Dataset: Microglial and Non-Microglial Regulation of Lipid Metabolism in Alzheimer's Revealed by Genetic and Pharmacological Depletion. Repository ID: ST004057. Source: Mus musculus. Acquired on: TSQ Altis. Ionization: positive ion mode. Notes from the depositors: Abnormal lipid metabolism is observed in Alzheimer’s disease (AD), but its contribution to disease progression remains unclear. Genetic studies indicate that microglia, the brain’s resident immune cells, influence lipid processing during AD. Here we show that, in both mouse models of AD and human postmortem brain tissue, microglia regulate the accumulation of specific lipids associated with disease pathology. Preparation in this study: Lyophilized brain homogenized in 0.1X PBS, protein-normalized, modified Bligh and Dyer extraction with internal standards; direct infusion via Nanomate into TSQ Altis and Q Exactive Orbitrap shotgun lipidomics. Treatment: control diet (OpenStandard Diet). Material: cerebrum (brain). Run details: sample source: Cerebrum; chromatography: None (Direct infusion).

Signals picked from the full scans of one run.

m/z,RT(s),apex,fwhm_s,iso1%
982.8,54,3.9e5,256,-
972.9,54,2.3e5,275,-
960.7,54,2.2e5,272,-
994.7,54,2.2e5,16,-
958.4,54,1.9e5,22,-
583.4,55,5.0e5,12,-
745.4,55,4.5e5,12,-
666.5,55,3.4e5,6,-
952.5,55,2.5e5,9,-
712.4,55,2.5e5,262,-
985.0,55,2.3e5,271,-
591.0,55,2.3e5,12,-
674.0,56,4.2e5,259,-
846.6,56,2.9e5,287,-
512.5,56,2.7e5,10,-
875.4,56,2.7e5,255,-
873.3,56,2.2e5,256,-
748.9,56,1.7e5,7,-
978.1,57,5.1e5,7,-
595.2,57,4.8e5,5,-
945.4,57,2.9e5,15,-
979.8,57,2.9e5,266,-
936.4,57,2.2e5,7,-
933.1,57,2.2e5,249,-
961.4,57,2.2e5,250,59
970.1,57,2.1e5,254,-
928.3,57,2.1e5,255,-
927.5,57,2.1e5,251,-
542.4,57,1.7e5,8,-
544.0,57,1.1e5,6,-
549.4,58,5.7e5,44,-
967.0,58,3.7e5,249,-
553.4,58,2.7e5,4,-
639.1,58,2.7e5,269,-
704.3,58,2.5e5,254,-
969.4,58,2.2e5,252,-
988.8,58,2.2e5,251,-
664.5,58,2.1e5,277,-
847.3,58,1.9e5,250,-
592.3,58,1.8e5,18,-
957.9,59,4.0e5,244,42
749.2,59,3.6e5,252,-
997.8,59,2.6e5,267,-
902.3,59,2.1e5,254,-
677.9,59,2.0e5,260,-
985.4,59,1.9e5,261,-
609.8,59,1.7e5,250,-
953.8,60,6.9e5,245,50
954.4,60,3.2e5,251,-
703.1,60,3.0e5,246,-
968.4,60,2.2e5,263,-
667.7,60,2.0e5,251,-
996.4,60,2.0e5,259,-
666.8,60,1.6e5,248,-
964.7,301,4.0e5,247,-
712.9,302,3.0e5,248,-
827.1,302,1.8e5,7,-
959.3,303,1.7e5,259,-
968.9,304,4.8e5,4,-
931.9,304,2.1e5,272,-
937.6,305,4.9e5,3,-
993.7,305,2.1e5,26,-
963.0,305,1.8e5,258,-
614.7,305,1.8e5,8,-
637.0,305,1.4e5,6,-
658.6,305,5.2e5,3,-
935.4,305,2.9e5,3,-
965.3,305,2.3e5,253,-
825.4,306,2.7e5,14,-
874.1,307,1.5e5,259,-
678.1,308,3.6e5,5,-
920.2,308,2.6e5,8,-
986.8,308,1.9e5,21,-
990.3,308,1.7e5,8,-
688.5,309,8.9e5,3,-
826.0,309,1.9e5,7,-
710.9,309,2.5e5,9,-
641.1,309,1.7e5,14,-
654.9,309,1.5e5,8,-
930.1,310,3.5e5,7,-
608.4,310,2.9e5,10,-
609.4,310,2.1e5,11,-
976.3,310,1.7e5,5,-
996.1,312,2.4e5,22,-
994.2,312,2.4e5,4,92
993.1,312,1.7e5,26,-
606.6,312,1.7e5,25,-
750.3,313,3.8e5,4,-
941.8,313,3.4e5,55,-
651.2,313,1.9e5,6,-
944.3,313,1.8e5,10,-
656.3,313,1.5e5,11,-
664.4,313,3.5e5,6,-
699.3,313,2.5e5,9,-
968.0,313,2.4e5,27,-
973.7,313,2.4e5,48,-
636.8,313,1.4e5,6,-
650.0,314,1.9e5,8,-
926.5,314,1.7e5,10,-
634.1,315,2.2e5,5,-
